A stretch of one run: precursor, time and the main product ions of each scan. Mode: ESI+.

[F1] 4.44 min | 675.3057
ABUNDANT [over 30%] at m/z 180.102 / 383.126.
LESS ABUNDANT [5 to 30%] at m/z 181.105 / 384.129 / 470.267.
LOW ABUNDANCE [up to 5%] at m/z 116.071 / 166.083 / 173.130 / 182.107 / 187.148 / 191.117 / 211.136 / 219.114 / 305.188 / 324.110 / 345.186 / 385.126 / 471.274.

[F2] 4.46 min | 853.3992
ABUNDANT [over 30%] at m/z 323.094 / 324.099 / 439.190 / 587.237 / 588.235 / 617.252 / 618.251.
LESS ABUNDANT [5 to 30%] at m/z 201.051 / 315.138 / 371.261 / 372.259 / 389.263 / 422.159 / 440.184 / 463.183 / 493.198 / 559.252 / 589.255.

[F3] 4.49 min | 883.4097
ABUNDANT [over 30%] at m/z 323.091 / 439.185 / 617.247 / 618.254.
LESS ABUNDANT [5 to 30%] at m/z 267.170 / 315.134 / 324.092 / 422.158 / 440.189 / 493.203 / 589.250 / 590.253 / 615.234 / 619.256 / 883.405.
LOW ABUNDANCE [up to 5%] at m/z 201.055 / 298.112 / 437.170.

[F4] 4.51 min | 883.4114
ABUNDANT [over 30%] at m/z 323.087 / 617.247 / 618.254.
LESS ABUNDANT [5 to 30%] at m/z 156.076 / 250.140 / 267.174 / 325.089 / 349.180 / 420.133 / 422.164 / 437.159 / 439.184 / 468.304 / 493.191 / 615.229 / 616.228 / 616.259 / 619.240.

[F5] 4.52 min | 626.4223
ABUNDANT [over 30%] at m/z 623.030 / 626.419.
LESS ABUNDANT [5 to 30%] at m/z 86.097 / 159.090 / 198.125 / 215.139 / 216.133 / 227.174 / 228.172 / 246.055 / 267.175 / 286.180 / 298.211 / 400.253 / 467.235 / 468.238 / 608.422 / 624.036.

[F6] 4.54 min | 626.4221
ABUNDANT [over 30%] at m/z 180.101 / 227.172 / 298.212 / 466.239 / 467.239 / 468.243 / 623.029 / 624.038 / 626.418.
LESS ABUNDANT [5 to 30%] at m/z 86.095 / 185.129 / 199.176 / 215.137 / 216.134 / 299.133 / 495.330 / 541.003 / 622.037.

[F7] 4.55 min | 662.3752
ABUNDANT [over 30%] at m/z 116.071 / 259.164 / 263.140 / 372.250.
LESS ABUNDANT [5 to 30%] at m/z 120.082 / 185.095 / 195.150 / 213.156 / 215.137 / 241.156 / 269.144 / 286.171 / 295.113 / 353.243 / 354.236 / 373.248 / 381.228 / 400.247.

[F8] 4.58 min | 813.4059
ABUNDANT [over 30%] at m/z 237.160 / 813.403.
LESS ABUNDANT [5 to 30%] at m/z 219.148 / 220.132 / 221.133 / 238.164 / 429.200 / 577.250 / 648.329 / 665.360 / 673.374.
LOW ABUNDANCE [up to 5%] at m/z 147.115 / 227.172 / 549.263 / 578.260 / 593.335 / 649.335 / 666.365.

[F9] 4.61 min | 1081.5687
ABUNDANT [over 30%] at m/z 591.316 / 593.332 / 594.334.
LESS ABUNDANT [5 to 30%] at m/z 592.320 / 595.341.
LOW ABUNDANCE [up to 5%] at m/z 468.247 / 596.347.

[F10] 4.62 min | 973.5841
ABUNDANT [over 30%] at m/z 591.321 / 593.332.
LESS ABUNDANT [5 to 30%] at m/z 343.170 / 592.321 / 594.333 / 595.336.
LOW ABUNDANCE [up to 5%] at m/z 229.160 / 331.152 / 344.165 / 355.259 / 371.257 / 374.249 / 464.278 / 469.250 / 593.223 / 594.257 / 596.343 / 615.317.

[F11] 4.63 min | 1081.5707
ABUNDANT [over 30%] at m/z 591.316 / 593.332 / 594.335.
LESS ABUNDANT [5 to 30%] at m/z 592.319 / 595.342.
LOW ABUNDANCE [up to 5%] at m/z 596.348.

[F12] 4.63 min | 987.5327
ABUNDANT [over 30%] at m/z 591.315 / 593.331 / 594.336.
LESS ABUNDANT [5 to 30%] at m/z 592.322 / 595.338.
LOW ABUNDANCE [up to 5%] at m/z 139.113 / 229.160 / 303.166 / 343.160 / 424.299 / 467.248 / 468.248 / 469.250 / 497.236 / 501.297 / 592.227 / 593.246 / 613.292.

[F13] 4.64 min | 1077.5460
ABUNDANT [over 30%] at m/z 591.316 / 592.317 / 593.331.
LESS ABUNDANT [5 to 30%] at m/z 594.337.
LOW ABUNDANCE [up to 5%] at m/z 343.162 / 468.242 / 591.203 / 595.343.

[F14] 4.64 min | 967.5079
ABUNDANT [over 30%] at m/z 591.314 / 593.331.
LESS ABUNDANT [5 to 30%] at m/z 163.074 / 213.122 / 303.172 / 343.169 / 592.320 / 594.330 / 595.349.
LOW ABUNDANCE [up to 5%] at m/z 173.137 / 177.054 / 276.134 / 384.224 / 415.318 / 427.280 / 468.238 / 478.180 / 571.276.

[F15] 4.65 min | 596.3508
ABUNDANT [over 30%] at m/z 343.164 / 344.171 / 345.177 / 470.263.
LESS ABUNDANT [5 to 30%] at m/z 346.180 / 468.247 / 469.254 / 471.267 / 593.329 / 594.334 / 596.352.
LOW ABUNDANCE [up to 5%] at m/z 126.090 / 166.087 / 180.101 / 271.142 / 285.160 / 347.184 / 472.266.

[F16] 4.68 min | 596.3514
ABUNDANT [over 30%] at m/z 343.165 / 344.171 / 345.177 / 470.264.
LESS ABUNDANT [5 to 30%] at m/z 126.090 / 180.099 / 301.105 / 346.178 / 468.244 / 469.257 / 471.271 / 593.330 / 594.333.
LOW ABUNDANCE [up to 5%] at m/z 110.070 / 173.094 / 177.055 / 197.127 / 229.115.

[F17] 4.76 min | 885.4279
ABUNDANT [over 30%] at m/z 267.171 / 355.261 / 373.274 / 619.267.
LESS ABUNDANT [5 to 30%] at m/z 211.140 / 263.138 / 268.176 / 295.222 / 303.161 / 307.096 / 339.226 / 353.100 / 356.263 / 374.277 / 391.279 / 620.264 / 621.271 / 885.432.

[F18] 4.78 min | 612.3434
ABUNDANT [over 30%] at m/z 180.101 / 303.168.
LESS ABUNDANT [5 to 30%] at m/z 181.104 / 304.175 / 305.185 / 484.242 / 486.254.
LOW ABUNDANCE [up to 5%] at m/z 116.070 / 120.081 / 166.086 / 177.053 / 182.078 / 201.120 / 306.187 / 361.176 / 374.272 / 485.244 / 487.249.

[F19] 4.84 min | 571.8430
ABUNDANT [over 30%] at m/z 86.096 / 182.082 / 199.180 / 227.177 / 342.203 / 471.310.
LESS ABUNDANT [5 to 30%] at m/z 116.069 / 165.053 / 226.110 / 261.118 / 276.103 / 337.249 / 403.224 / 425.247 / 465.286 / 472.312 / 537.345 / 570.305.

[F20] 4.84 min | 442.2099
ABUNDANT [over 30%] at m/z 137.058.
LESS ABUNDANT [5 to 30%] at m/z 120.083 / 135.080 / 138.066 / 151.075 / 250.142 / 267.165 / 269.160 / 308.069 / 351.082 / 352.091 / 352.238 / 369.235 / 398.224 / 422.158 / 439.179 / 440.181 / 442.205.

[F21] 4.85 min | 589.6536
ABUNDANT [over 30%] at m/z 200.139 / 343.164 / 344.168.
LESS ABUNDANT [5 to 30%] at m/z 120.076 / 147.111 / 173.131 / 195.133 / 200.112 / 211.132 / 263.136 / 279.102 / 326.129 / 330.180 / 429.258 / 466.224 / 467.236 / 468.245 / 580.293.

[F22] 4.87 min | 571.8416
ABUNDANT [over 30%] at m/z 199.180 / 227.174 / 342.199.
LESS ABUNDANT [5 to 30%] at m/z 120.079 / 175.119 / 177.053 / 197.127 / 201.124 / 215.143 / 226.180 / 229.120 / 229.154 / 281.183 / 347.195 / 403.227 / 471.308 / 472.318 / 516.314.

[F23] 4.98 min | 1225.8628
ABUNDANT [over 30%] at m/z 355.262 / 373.272 / 391.283 / 817.579.
LESS ABUNDANT [5 to 30%] at m/z 356.266 / 374.276 / 392.286 / 409.293 / 818.583.
LOW ABUNDANCE [up to 5%] at m/z 337.250 / 357.269 / 375.280 / 393.289 / 407.278 / 410.296 / 819.584.

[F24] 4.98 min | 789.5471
ABUNDANT [over 30%] at m/z 327.231 / 345.240.
LESS ABUNDANT [5 to 30%] at m/z 253.194 / 328.236 / 337.251 / 346.251 / 355.262 / 363.251 / 373.274.
LOW ABUNDANCE [up to 5%] at m/z 116.067 / 329.239 / 347.250 / 356.259 / 359.270 / 364.259 / 374.276 / 378.276 / 381.214.

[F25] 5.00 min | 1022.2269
ABUNDANT [over 30%] at m/z 355.261 / 373.272 / 391.283 / 817.578 / 818.583.
LESS ABUNDANT [5 to 30%] at m/z 356.266 / 374.275 / 392.287 / 409.294 / 410.297 / 819.587.
LOW ABUNDANCE [up to 5%] at m/z 375.279 / 393.291 / 411.302 / 799.564 / 800.566 / 820.594.

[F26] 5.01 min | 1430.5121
ABUNDANT [over 30%] at m/z 817.581 / 818.583.
LESS ABUNDANT [5 to 30%] at m/z 373.272 / 391.282 / 819.585 / 1225.866.
LOW ABUNDANCE [up to 5%] at m/z 355.263 / 374.275 / 392.286 / 409.292 / 815.559 / 820.597 / 1226.875 / 1227.881.

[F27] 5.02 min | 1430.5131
ABUNDANT [over 30%] at m/z 817.582 / 818.586.
LESS ABUNDANT [5 to 30%] at m/z 373.274 / 391.280 / 819.586 / 1225.871.
LOW ABUNDANCE [up to 5%] at m/z 355.268 / 374.277 / 392.283 / 409.296 / 799.566 / 815.569 / 817.435 / 820.592 / 1226.867 / 1227.867.

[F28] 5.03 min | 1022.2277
ABUNDANT [over 30%] at m/z 355.263 / 373.273 / 391.283 / 817.581.
LESS ABUNDANT [5 to 30%] at m/z 356.266 / 374.278 / 392.287 / 409.295 / 410.299 / 818.584 / 819.593.
LOW ABUNDANCE [up to 5%] at m/z 357.268 / 375.280 / 389.271 / 393.293 / 609.330 / 610.340 / 799.567.

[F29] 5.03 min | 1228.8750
ABUNDANT [over 30%] at m/z 355.263 / 373.273 / 374.276 / 391.284.
LESS ABUNDANT [5 to 30%] at m/z 356.267 / 392.287 / 409.295 / 817.582 / 818.586 / 819.587.
LOW ABUNDANCE [up to 5%] at m/z 337.251 / 357.270 / 375.280 / 393.290 / 410.299 / 412.311 / 799.573 / 800.583.

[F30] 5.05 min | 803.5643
ABUNDANT [over 30%] at m/z 341.246 / 359.257.
LESS ABUNDANT [5 to 30%] at m/z 323.238 / 342.250 / 355.259 / 360.262 / 373.274.
LOW ABUNDANCE [up to 5%] at m/z 213.160 / 281.226 / 337.244 / 343.253 / 356.268 / 357.257 / 361.262 / 374.272 / 377.271 / 391.284 / 412.305.

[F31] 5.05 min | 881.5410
ABUNDANT [over 30%] at m/z 355.262 / 357.276 / 373.272.
LESS ABUNDANT [5 to 30%] at m/z 337.250 / 339.273 / 356.267 / 358.281 / 374.274 / 375.288 / 377.277 / 391.284 / 477.289.
LOW ABUNDANCE [up to 5%] at m/z 149.134 / 175.144 / 247.166 / 311.225 / 378.291 / 431.278.

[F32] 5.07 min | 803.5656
ABUNDANT [over 30%] at m/z 341.247 / 359.257.
LESS ABUNDANT [5 to 30%] at m/z 342.248 / 355.260 / 360.265 / 373.276 / 377.266.
LOW ABUNDANCE [up to 5%] at m/z 187.133 / 279.231 / 293.247 / 323.233 / 343.254 / 356.274 / 357.268 / 374.275 / 375.279 / 376.207 / 395.282.

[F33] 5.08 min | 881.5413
ABUNDANT [over 30%] at m/z 355.259 / 373.270.
LESS ABUNDANT [5 to 30%] at m/z 177.049 / 245.153 / 301.112 / 337.250 / 356.263 / 357.275 / 358.277 / 374.273 / 375.281 / 377.274 / 392.283 / 472.146 / 477.285.
LOW ABUNDANCE [up to 5%] at m/z 260.141 / 353.236 / 391.290.

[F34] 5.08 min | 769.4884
ABUNDANT [over 30%] at m/z 277.215 / 279.230 / 355.262 / 356.272 / 373.278.
LESS ABUNDANT [5 to 30%] at m/z 101.069 / 120.078 / 123.114 / 137.131 / 159.115 / 177.055 / 235.148 / 278.177 / 278.216 / 279.172 / 337.252 / 346.193 / 377.282.

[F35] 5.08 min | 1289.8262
ABUNDANT [over 30%] at m/z 373.272.
LESS ABUNDANT [5 to 30%] at m/z 355.259 / 357.266 / 374.278 / 375.279 / 391.286 / 392.292 / 817.579.
LOW ABUNDANCE [up to 5%] at m/z 356.266 / 358.286 / 374.210 / 376.292 / 453.172 / 485.279 / 589.303 / 802.597 / 818.593 / 881.543.

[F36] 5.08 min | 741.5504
ABUNDANT [over 30%] at m/z 279.232 / 297.241.
LESS ABUNDANT [5 to 30%] at m/z 102.053 / 120.077 / 137.059 / 141.129 / 163.146 / 167.141 / 195.141 / 280.236 / 295.220 / 298.252 / 303.165 / 315.253 / 333.261 / 355.262 / 356.265 / 373.266.

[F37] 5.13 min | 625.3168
ABUNDANT [over 30%] at m/z 622.030 / 623.034.
LESS ABUNDANT [5 to 30%] at m/z 256.098 / 455.989 / 477.991 / 540.005.
LOW ABUNDANCE [up to 5%] at m/z 273.156 / 275.174 / 331.951 / 333.179 / 393.973 / 413.979 / 415.975 / 476.003 / 498.207 / 541.013 / 558.017 / 621.916.

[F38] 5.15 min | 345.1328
ABUNDANT [over 30%] at m/z 211.074.
LESS ABUNDANT [5 to 30%] at m/z 99.027 / 105.071 / 107.049 / 107.087 / 131.050 / 133.062 / 135.082 / 143.086 / 183.080 / 212.076 / 213.080 / 253.090 / 254.090 / 271.090 / 285.120.
LOW ABUNDANCE [up to 5%] at m/z 117.071 / 272.100.

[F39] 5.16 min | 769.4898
ABUNDANT [over 30%] at m/z 279.232 / 355.260.
LESS ABUNDANT [5 to 30%] at m/z 95.085 / 123.115 / 137.133 / 195.136 / 209.151 / 223.169 / 261.220 / 280.233 / 356.266 / 373.275 / 374.275 / 391.285.
LOW ABUNDANCE [up to 5%] at m/z 151.149 / 159.114 / 173.134 / 191.142.

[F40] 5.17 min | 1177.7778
ABUNDANT [over 30%] at m/z 279.230.
LESS ABUNDANT [5 to 30%] at m/z 280.235 / 355.261 / 373.273 / 374.276 / 391.285.
LOW ABUNDANCE [up to 5%] at m/z 137.130 / 165.165 / 281.239 / 343.172 / 356.270 / 362.187 / 391.222 / 392.292 / 393.290 / 769.511 / 817.579 / 818.600.

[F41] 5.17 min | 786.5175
ABUNDANT [over 30%] at m/z 279.231.
LESS ABUNDANT [5 to 30%] at m/z 149.130 / 191.144 / 195.138 / 280.231 / 299.203 / 301.212 / 341.200 / 355.260 / 373.274 / 377.224 / 379.293 / 381.262 / 395.282.
LOW ABUNDANCE [up to 5%] at m/z 116.069 / 205.159 / 209.157 / 362.196.

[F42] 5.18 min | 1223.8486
ABUNDANT [over 30%] at m/z 391.283 / 817.580 / 818.582.
LESS ABUNDANT [5 to 30%] at m/z 373.273 / 374.278 / 392.288 / 819.586.
LOW ABUNDANCE [up to 5%] at m/z 355.263 / 356.266 / 393.288 / 799.573 / 800.570 / 815.562 / 816.569 / 820.593.

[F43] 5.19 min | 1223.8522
ABUNDANT [over 30%] at m/z 373.272 / 391.283 / 817.581 / 818.584.
LESS ABUNDANT [5 to 30%] at m/z 374.278 / 392.286 / 819.589.
LOW ABUNDANCE [up to 5%] at m/z 355.261 / 356.262 / 375.278 / 393.288 / 409.296 / 799.573 / 800.577 / 815.562 / 816.566 / 820.592.

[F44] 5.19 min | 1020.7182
ABUNDANT [over 30%] at m/z 373.274 / 391.283 / 817.580.
LESS ABUNDANT [5 to 30%] at m/z 355.262 / 374.278 / 392.286 / 818.587 / 819.592.
LOW ABUNDANCE [up to 5%] at m/z 356.266 / 375.278 / 393.291 / 799.570 / 800.575 / 820.584.

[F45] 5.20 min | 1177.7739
ABUNDANT [over 30%] at m/z 279.231.
LESS ABUNDANT [5 to 30%] at m/z 280.231 / 355.262 / 373.274 / 374.275 / 391.282 / 392.288 / 395.287.
LOW ABUNDANCE [up to 5%] at m/z 109.096 / 123.117 / 165.129 / 189.127 / 207.069 / 273.187 / 281.244 / 356.262 / 375.263 / 431.277.

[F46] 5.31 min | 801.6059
ABUNDANT [over 30%] at m/z 361.283 / 379.295.
LESS ABUNDANT [5 to 30%] at m/z 362.287 / 380.299 / 381.303.
LOW ABUNDANCE [up to 5%] at m/z 245.191 / 257.188 / 273.186 / 290.212 / 344.257 / 363.297 / 377.283 / 395.289 / 405.311 / 406.311 / 423.328 / 424.321 / 445.302.

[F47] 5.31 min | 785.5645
ABUNDANT [over 30%] at m/z 361.284 / 379.294.
LESS ABUNDANT [5 to 30%] at m/z 362.287 / 380.297.
LOW ABUNDANCE [up to 5%] at m/z 163.074 / 273.182 / 274.187 / 279.231 / 290.207 / 344.260 / 363.296 / 381.300.

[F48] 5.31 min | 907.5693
ABUNDANT [over 30%] at m/z 379.294.
LESS ABUNDANT [5 to 30%] at m/z 361.282 / 362.288 / 380.297.
LOW ABUNDANCE [up to 5%] at m/z 202.125 / 245.191 / 253.190 / 303.177 / 304.126 / 344.251 / 365.314 / 379.813 / 381.303 / 395.279 / 431.203 / 445.306 / 501.268 / 529.288.

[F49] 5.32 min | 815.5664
ABUNDANT [over 30%] at m/z 353.243 / 355.265 / 361.283 / 371.256 / 373.271 / 379.294 / 389.267.
LESS ABUNDANT [5 to 30%] at m/z 335.236 / 337.252 / 343.262 / 354.246 / 356.267 / 372.258 / 374.279 / 380.300 / 390.266 / 391.282 / 407.275.

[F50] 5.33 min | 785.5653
ABUNDANT [over 30%] at m/z 361.284 / 379.294.
LESS ABUNDANT [5 to 30%] at m/z 362.289 / 380.297.
LOW ABUNDANCE [up to 5%] at m/z 273.185 / 279.230 / 344.258 / 345.261 / 363.292 / 381.299.

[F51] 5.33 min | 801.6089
ABUNDANT [over 30%] at m/z 361.286 / 379.295 / 380.298.
LESS ABUNDANT [5 to 30%] at m/z 273.184 / 362.285.
LOW ABUNDANCE [up to 5%] at m/z 116.074 / 275.196 / 313.166 / 344.258 / 345.266 / 359.266 / 361.190 / 361.219 / 381.292 / 392.292 / 395.299 / 405.311 / 445.301.

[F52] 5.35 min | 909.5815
ABUNDANT [over 30%] at m/z 379.294 / 380.296.
LESS ABUNDANT [5 to 30%] at m/z 361.285 / 362.287.
LOW ABUNDANCE [up to 5%] at m/z 227.174 / 279.229 / 343.276 / 344.255 / 361.242 / 363.274 / 371.264 / 374.278 / 379.219 / 381.295 / 383.319 / 401.277 / 423.220 / 574.356.

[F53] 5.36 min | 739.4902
ABUNDANT [over 30%] at m/z 361.281 / 379.292.
LESS ABUNDANT [5 to 30%] at m/z 151.069 / 331.189 / 344.259 / 362.290 / 380.300.
LOW ABUNDANCE [up to 5%] at m/z 175.078 / 211.136 / 243.127 / 275.209 / 290.214 / 291.216 / 293.207 / 355.267 / 362.245 / 439.220 / 447.240.

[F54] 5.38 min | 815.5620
ABUNDANT [over 30%] at m/z 355.263 / 373.273.
LESS ABUNDANT [5 to 30%] at m/z 337.252 / 353.247 / 356.265 / 371.256 / 374.278 / 379.295 / 389.268 / 390.272 / 391.281 / 407.277 / 408.280.
LOW ABUNDANCE [up to 5%] at m/z 335.237 / 354.251 / 357.272 / 361.283 / 372.261.

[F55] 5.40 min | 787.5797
ABUNDANT [over 30%] at m/z 361.284 / 379.294.
LESS ABUNDANT [5 to 30%] at m/z 344.258 / 355.262 / 362.287 / 380.300.
LOW ABUNDANCE [up to 5%] at m/z 273.187 / 279.230 / 290.209 / 301.211 / 325.235 / 343.251 / 356.266 / 363.290 / 373.274 / 375.314 / 381.292 / 383.243.

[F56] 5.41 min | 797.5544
ABUNDANT [over 30%] at m/z 355.263 / 356.265 / 373.273 / 379.298 / 389.270.
LESS ABUNDANT [5 to 30%] at m/z 245.154 / 337.252 / 343.268 / 353.252 / 357.273 / 361.286 / 371.258 / 374.277 / 385.238 / 390.271.
LOW ABUNDANCE [up to 5%] at m/z 293.205 / 353.213 / 375.278.

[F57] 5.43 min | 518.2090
ABUNDANT [over 30%] at m/z 393.125.
LESS ABUNDANT [5 to 30%] at m/z 162.111 / 164.072 / 228.044 / 275.196 / 375.117 / 394.130 / 395.128 / 515.325.
LOW ABUNDANCE [up to 5%] at m/z 136.075 / 147.067 / 180.099 / 185.135 / 188.071 / 205.123 / 239.117 / 396.121 / 516.350.

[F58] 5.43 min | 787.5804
ABUNDANT [over 30%] at m/z 361.285 / 379.295.
LESS ABUNDANT [5 to 30%] at m/z 177.051 / 279.231 / 301.216 / 343.250 / 344.260 / 355.264 / 362.286 / 373.270 / 380.300 / 381.231 / 383.234.
LOW ABUNDANCE [up to 5%] at m/z 180.102 / 229.144 / 293.215 / 325.240 / 356.262.

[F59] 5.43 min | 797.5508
ABUNDANT [over 30%] at m/z 355.264 / 373.272 / 389.270.
LESS ABUNDANT [5 to 30%] at m/z 136.081 / 177.057 / 185.128 / 245.159 / 295.225 / 335.233 / 353.259 / 355.220 / 356.264 / 357.262 / 371.256 / 374.286 / 379.292 / 390.274 / 391.211.

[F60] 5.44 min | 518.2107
ABUNDANT [over 30%] at m/z 393.128 / 394.130.
LESS ABUNDANT [5 to 30%] at m/z 162.057 / 162.112 / 164.071 / 375.116 / 515.336.
LOW ABUNDANCE [up to 5%] at m/z 135.080 / 136.078 / 145.102 / 166.087 / 177.060 / 190.046 / 195.103 / 228.047 / 275.207 / 457.201 / 516.338.

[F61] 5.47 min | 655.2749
ABUNDANT [over 30%] at m/z 655.276.
LESS ABUNDANT [5 to 30%] at m/z 262.037.
LOW ABUNDANCE [up to 5%] at m/z 133.099 / 136.072 / 173.098 / 177.092 / 216.144 / 252.180 / 257.142 / 261.150 / 267.170 / 313.162 / 327.253 / 355.155 / 395.198 / 596.264 / 653.379 / 653.443.

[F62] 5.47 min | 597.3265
ABUNDANT [over 30%] at m/z 180.102 / 210.092 / 238.089 / 323.178.
LESS ABUNDANT [5 to 30%] at m/z 86.093 / 109.099 / 146.057 / 175.112 / 181.105 / 211.097 / 228.107 / 238.048 / 239.090 / 256.089 / 305.186 / 344.167 / 345.182 / 351.171.

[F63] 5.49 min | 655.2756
ABUNDANT [over 30%] at m/z 655.275.
LOW ABUNDANCE [up to 5%] at m/z 101.071 / 136.073 / 147.127 / 149.133 / 171.105 / 180.098 / 187.145 / 225.153 / 229.123 / 245.125 / 247.158 / 291.158 / 313.177 / 357.286 / 369.259 / 497.167 / 641.813.

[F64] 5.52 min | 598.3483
ABUNDANT [over 30%] at m/z 146.060 / 180.101 / 190.048 / 208.059.
LESS ABUNDANT [5 to 30%] at m/z 136.075 / 147.064 / 162.055 / 169.132 / 181.104 / 190.022 / 191.053 / 238.085 / 303.170 / 304.175 / 305.177 / 314.136 / 355.264 / 596.359.

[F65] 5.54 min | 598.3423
ABUNDANT [over 30%] at m/z 146.060 / 162.054 / 180.101 / 181.105 / 190.050.
LESS ABUNDANT [5 to 30%] at m/z 110.070 / 163.057 / 182.109 / 208.059 / 303.175 / 304.173 / 305.176 / 337.257 / 344.165 / 345.181 / 355.260.
LOW ABUNDANCE [up to 5%] at m/z 86.096 / 209.060.

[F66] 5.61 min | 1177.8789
ABUNDANT [over 30%] at m/z 357.278.
LESS ABUNDANT [5 to 30%] at m/z 358.281 / 375.289 / 376.292 / 785.588.
LOW ABUNDANCE [up to 5%] at m/z 229.162 / 339.269 / 340.265 / 359.284 / 376.246 / 391.288 / 393.248 / 393.305 / 595.357 / 617.336 / 786.606 / 787.601 / 1108.223.

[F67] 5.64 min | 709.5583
ABUNDANT [over 30%] at m/z 263.237 / 281.245.
LESS ABUNDANT [5 to 30%] at m/z 135.120 / 149.133 / 151.109 / 165.167 / 179.143 / 180.102 / 193.163 / 207.173 / 245.224 / 249.187 / 264.241 / 281.213 / 282.242 / 299.257 / 356.291 / 357.277.

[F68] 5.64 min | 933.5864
ABUNDANT [over 30%] at m/z 615.315 / 617.330 / 618.336 / 619.346.
LESS ABUNDANT [5 to 30%] at m/z 313.153 / 315.165 / 325.151 / 327.170 / 357.278 / 616.320 / 617.262 / 620.341.
LOW ABUNDANCE [up to 5%] at m/z 208.058 / 313.114 / 314.148 / 326.150 / 382.317 / 492.280.

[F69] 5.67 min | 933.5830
ABUNDANT [over 30%] at m/z 615.317 / 617.332 / 618.336 / 619.344.
LESS ABUNDANT [5 to 30%] at m/z 208.060 / 267.204 / 293.212 / 313.149 / 314.156 / 325.155 / 357.214 / 381.314 / 443.286 / 616.323 / 617.268 / 620.335 / 621.350.
LOW ABUNDANCE [up to 5%] at m/z 315.169.

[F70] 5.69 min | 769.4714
ABUNDANT [over 30%] at m/z 363.299 / 381.310.
LESS ABUNDANT [5 to 30%] at m/z 263.139 / 292.227 / 293.244 / 350.230 / 359.269 / 364.302 / 366.266 / 373.276 / 381.249 / 382.313 / 443.284 / 479.351 / 507.341 / 655.415 / 769.468.
LOW ABUNDANCE [up to 5%] at m/z 403.301.

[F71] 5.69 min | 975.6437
ABUNDANT [over 30%] at m/z 208.062 / 303.169 / 305.186 / 381.314.
LESS ABUNDANT [5 to 30%] at m/z 180.102 / 181.105 / 209.061 / 304.170 / 305.156 / 363.300 / 382.314 / 494.352 / 495.356 / 558.370 / 593.331 / 595.342 / 597.365 / 631.273.

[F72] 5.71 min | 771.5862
ABUNDANT [over 30%] at m/z 363.301 / 381.310.
LESS ABUNDANT [5 to 30%] at m/z 109.099 / 292.223 / 293.250 / 294.249 / 315.231 / 333.241 / 364.303 / 382.313 / 383.315 / 443.287 / 654.419 / 769.485.
LOW ABUNDANCE [up to 5%] at m/z 347.277 / 365.306 / 381.218 / 479.346.

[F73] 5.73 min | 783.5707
ABUNDANT [over 30%] at m/z 293.246 / 355.264 / 357.279 / 373.271 / 374.278 / 391.284.
LESS ABUNDANT [5 to 30%] at m/z 161.133 / 195.135 / 294.250 / 315.231 / 327.269 / 356.266 / 358.281 / 371.251 / 375.284 / 381.303 / 389.269 / 392.285.

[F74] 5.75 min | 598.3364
ABUNDANT [over 30%] at m/z 162.055 / 190.050 / 208.060.
LESS ABUNDANT [5 to 30%] at m/z 163.057 / 180.102 / 181.105 / 191.054 / 209.064 / 303.170 / 355.263.
LOW ABUNDANCE [up to 5%] at m/z 105.071 / 147.114 / 159.117 / 164.063 / 192.065 / 199.148 / 337.255 / 356.263.

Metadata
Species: Mus musculus
MS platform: maXis
Preparation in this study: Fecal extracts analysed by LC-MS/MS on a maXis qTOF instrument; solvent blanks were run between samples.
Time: before antibiotics
Method: maXis qTOF, LC-MS/MS
Material: feces
Treatment: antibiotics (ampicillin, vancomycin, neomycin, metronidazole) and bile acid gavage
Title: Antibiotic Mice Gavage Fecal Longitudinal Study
